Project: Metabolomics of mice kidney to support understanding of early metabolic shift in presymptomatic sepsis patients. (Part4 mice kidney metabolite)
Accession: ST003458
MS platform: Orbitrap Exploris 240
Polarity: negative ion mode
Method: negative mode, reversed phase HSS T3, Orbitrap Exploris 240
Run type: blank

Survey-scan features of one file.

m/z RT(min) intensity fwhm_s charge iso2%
913.587 8.80 3.7e5 4 1 -
496.284 8.80 3.4e5 3 - -
530.204 8.80 3.2e5 3 1 42
421.226 8.80 2.9e5 5 - -
565.239 8.80 2.7e5 5 1 -
523.289 8.80 2.4e5 3 - -
132.868 8.80 2.3e5 5 - -
91.626 8.80 2.3e5 3 - -
131.944 8.80 2.1e5 4 - -
906.540 8.80 2.0e5 3 - -
822.612 8.80 1.8e5 2 - -
737.497 8.80 1.7e5 3 - -
598.239 8.80 1.7e5 3 - -
110.976 8.80 1.6e5 4 - -
709.465 8.80 1.5e5 3 - -
527.275 8.80 1.5e5 5 - -
574.145 8.80 1.5e5 4 - -
501.202 8.80 1.5e5 3 - -
265.148 8.80 1.4e5 4 - -
620.222 8.80 1.4e5 5 1 -
93.957 8.80 1.2e5 3 - -
146.966 8.80 1.2e5 3 - -
229.937 8.80 1.2e5 6 - -
479.293 8.81 3.3e6 5 1 5
721.487 8.81 1.5e6 3 - -
625.223 8.81 4.9e5 5 1 42
559.236 8.81 4.8e5 5 1 31
456.304 8.81 3.9e5 3 - -
553.211 8.81 3.6e5 5 1 -
657.161 8.81 3.1e5 5 1 29
579.218 8.81 3.0e5 5 1 -
134.865 8.81 2.3e5 4 - -
157.872 8.81 2.3e5 13 - -
203.087 8.81 1.8e5 4 - -
469.264 8.81 1.8e5 5 - -
455.188 8.81 1.6e5 4 - -
188.942 8.81 1.5e5 6 - -
572.147 8.81 1.5e5 4 - -
203.074 8.81 1.2e5 4 - -
309.174 8.83 7.0e6 3 1 29
